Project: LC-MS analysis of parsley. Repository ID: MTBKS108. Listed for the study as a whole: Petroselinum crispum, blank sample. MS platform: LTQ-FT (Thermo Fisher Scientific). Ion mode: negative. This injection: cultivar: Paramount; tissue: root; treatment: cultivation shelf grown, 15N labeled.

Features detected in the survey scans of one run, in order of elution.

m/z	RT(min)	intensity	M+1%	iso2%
671.9697	48.05	3.5e4	-	-
751.7777	48.05	3.1e4	-	-
520.3408	48.05	2.8e4	-	-
480.1740	48.05	2.3e4	-	-
1118.8860	48.05	2.2e4	-	-
747.8719	48.05	2.2e4	-	-
481.7810	48.05	2.2e4	-	-
960.9719	48.05	2.0e4	-	-
975.6861	48.05	1.8e4	-	-
516.7299	48.05	1.8e4	-	-
745.5481	48.05	1.7e4	-	-
648.9472	48.05	1.6e4	-	-
649.3339	48.05	1.6e4	-	-
675.2146	48.05	1.6e4	-	-
669.4686	48.05	1.6e4	-	-
450.2255	48.05	1.6e4	-	-
649.0671	48.05	1.3e4	-	-
959.6905	48.08	6.5e4	-	-
690.9519	48.08	6.3e4	-	-
748.6501	48.08	6.2e4	-	-
614.1798	48.08	6.0e4	-	-
649.1181	48.08	5.6e4	-	-
847.0743	48.08	4.5e4	-	-
518.8404	48.08	4.5e4	-	-
518.4667	48.08	4.3e4	-	-
129.8305	48.08	4.0e4	-	-
615.7958	48.08	3.7e4	-	-
1343.9049	48.08	3.7e4	-	-
345.4776	48.08	3.6e4	-	-
562.5156	48.08	3.0e4	-	-
649.1648	48.08	2.8e4	-	-
502.5114	48.08	2.7e4	-	-
520.2155	48.08	2.6e4	-	-
975.1700	48.08	2.5e4	-	-
517.5967	48.08	2.3e4	-	-
649.0847	48.08	2.1e4	-	-
520.9689	48.08	2.0e4	-	-
520.0903	48.08	2.0e4	-	-
844.0934	48.08	1.8e4	-	-
527.0765	48.08	1.7e4	-	-
649.1852	48.08	1.6e4	-	-
1153.4021	48.12	3.5e4	-	-
975.1839	48.12	3.3e4	-	-
480.4945	48.12	2.8e4	-	-
502.5013	48.12	2.7e4	-	-
1107.6639	48.12	2.7e4	-	-
325.1558	48.12	2.3e4	-	-
449.9439	48.12	2.0e4	-	-
974.2533	48.12	1.8e4	122	-
646.0316	48.12	1.4e4	-	-
974.2794	48.12	1.4e4	-	-
649.2328	48.12	1.4e4	-	-
789.6544	48.15	3.9e4	-	-
649.1755	48.15	2.1e4	-	-
559.8900	48.15	2.1e4	-	-
1035.2222	48.15	2.0e4	-	-
649.1919	48.15	1.5e4	-	-
653.0673	48.15	1.3e4	-	-
649.1979	48.15	1.3e4	-	-
649.2453	48.15	1.2e4	-	-
605.1387	48.18	5.8e4	44	-
627.2298	48.18	4.4e4	-	-
605.1653	48.18	1.7e4	-	-
921.2665	48.18	1.7e4	-	-
394.8370	48.18	1.7e4	-	-
652.2791	48.18	1.3e4	-	-
609.3135	48.18	1.3e4	-	-
779.1805	48.21	5.9e4	35	-
1326.2466	48.21	2.8e4	99	-
1001.6764	48.21	2.6e4	86	-
685.1178	48.21	2.4e4	-	-
735.2142	48.21	2.0e4	-	-
614.1882	48.25	3.0e4	-	-
713.1730	48.25	2.9e4	53	-
1006.2325	48.25	1.6e4	-	-
521.2248	48.25	1.6e4	-	-
717.1286	48.25	1.3e4	-	-
325.1630	48.25	1.3e4	-	-
533.0939	48.29	3.4e4	-	-
941.2183	48.29	2.9e4	92	-
1065.3108	48.29	2.9e4	62	-
931.2164	48.29	2.3e4	94	-
690.9667	48.29	2.1e4	-	-
577.2873	48.29	2.0e4	-	-
783.2511	48.34	4.0e4	39	-
563.1409	48.34	2.9e4	30	-
815.2777	48.34	2.3e4	54	-
489.1979	48.34	2.1e4	-	-
749.0658	48.34	1.4e4	-	-
1314.2989	48.38	2.7e4	128	-
877.3058	48.45	3.0e4	-	-
1329.8063	48.45	2.7e4	40	-
403.1037	48.45	1.6e4	-	-
605.1401	48.45	1.5e4	-	-
673.1087	48.45	1.3e4	-	-
1019.7337	48.49	3.0e4	-	-
1135.3184	48.49	2.4e4	49	22
614.2085	48.49	1.7e4	-	-
891.2943	48.49	1.6e4	-	-
742.1473	48.49	1.5e4	44	-
690.9838	48.49	1.4e4	-	-
552.7876	48.49	1.3e4	-	-
1344.3079	48.49	1.1e4	133	-
923.2991	48.53	4.7e4	53	21
543.1724	48.53	4.3e4	26	-
1165.3288	48.53	4.0e4	65	19
682.1602	48.53	3.5e4	-	-
1050.2433	48.53	2.2e4	36	-
497.1666	48.53	2.1e4	-	-
813.1737	48.53	1.9e4	-	-
1147.3192	48.53	1.7e4	57	-
1111.2589	48.53	1.4e4	63	-
865.2933	48.53	1.3e4	49	-
599.2143	48.53	1.3e4	-	-
1141.2718	48.56	3.2e4	50	-
1177.3287	48.56	2.3e4	58	-
575.2714	48.56	1.4e4	-	-
741.2459	48.60	3.2e4	50	-
507.1146	48.60	2.2e4	-	-
735.1410	48.60	1.4e4	-	-
715.2606	48.60	1.2e4	36	-
813.2252	48.63	4.7e4	48	10
875.2890	48.63	2.0e4	36	-
609.1464	48.66	4.3e4	29	-
783.2509	48.70	3.1e4	44	-
773.2300	48.70	1.7e4	47	-
614.1948	48.70	1.4e4	-	-
577.2330	48.70	1.4e4	-	-
399.0887	48.70	1.4e4	-	-
1049.2398	48.73	4.4e4	-	-
663.1570	48.73	3.9e4	29	-
451.0917	48.73	3.2e4	20	-
1079.2500	48.73	3.0e4	66	22
1244.3069	48.73	1.5e4	42	-
369.0781	48.73	1.5e4	-	-
135.8329	48.73	1.4e4	-	-
689.1717	48.77	5.8e4	34	-
563.1045	48.77	1.9e4	37	-
383.1348	48.81	6.9e4	20	-
1077.2752	48.81	2.8e4	59	-
427.1248	48.81	1.9e4	29	-
614.1865	48.81	1.8e4	-	-
779.0764	48.81	1.7e4	29	-
552.7674	48.81	1.3e4	-	-
679.1774	48.81	1.2e4	-	-
1019.2324	48.86	5.8e4	87	-
1243.3044	48.86	2.3e4	-	-
753.1705	48.86	1.5e4	36	-
683.1624	48.86	1.4e4	-	-
787.2672	48.86	1.3e4	-	-
690.9484	48.86	1.3e4	-	-
715.2927	48.89	1.7e4	-	-
135.8329	48.89	1.7e4	-	-
325.0389	48.89	1.3e4	-	-
679.1832	48.89	1.2e4	-	-
1183.4120	48.92	3.1e4	70	27
495.1179	48.92	2.7e4	23	-
743.2559	48.92	2.2e4	-	-
983.2759	48.92	1.2e4	-	-
1371.3523	48.95	3.3e4	80	25
505.2657	48.95	1.9e4	-	-
717.2397	48.95	1.3e4	39	-
917.2733	49.01	2.5e4	58	-
673.1078	49.01	1.8e4	-	-
1251.4035	49.03	3.0e4	55	-
981.2689	49.03	2.6e4	46	-
679.1277	49.03	2.2e4	-	-
667.2034	49.07	3.8e4	34	-
769.1985	49.07	1.5e4	38	-
499.2400	49.10	2.4e4	-	-
593.1516	49.10	1.4e4	47	59
805.2331	49.14	4.9e4	32	-
1083.3492	49.14	1.3e4	53	-
699.2143	49.14	1.3e4	-	-
661.2715	49.18	5.0e4	35	-
491.2135	49.18	4.4e4	28	-
685.2140	49.18	4.2e4	38	-
949.3872	49.21	1.2e4	63	-
741.2457	49.25	4.8e4	40	-
525.1572	49.25	3.3e4	-	-
736.1229	49.25	1.6e4	-	-
487.1823	49.29	3.5e4	29	-
571.1674	49.29	2.4e4	31	-
893.2330	49.29	1.2e4	42	-
565.2143	49.32	4.0e4	26	-
692.1415	49.36	3.3e4	54	-
627.2299	49.36	2.5e4	26	-
735.1583	49.36	2.3e4	37	-
181.0719	49.36	1.6e4	-	-
735.1668	49.36	1.5e4	27	-
147.0313	49.36	1.4e4	-	-
1103.2179	49.39	5.5e4	117	-
735.6428	49.39	4.4e4	20	-
587.1411	49.39	1.8e4	39	-
757.1233	49.39	1.7e4	39	-
1060.2184	49.39	1.6e4	83	-
851.2395	49.39	1.4e4	46	-
679.2552	49.39	1.2e4	41	-
869.3243	49.43	5.3e4	44	15
609.3130	49.43	2.3e4	38	-
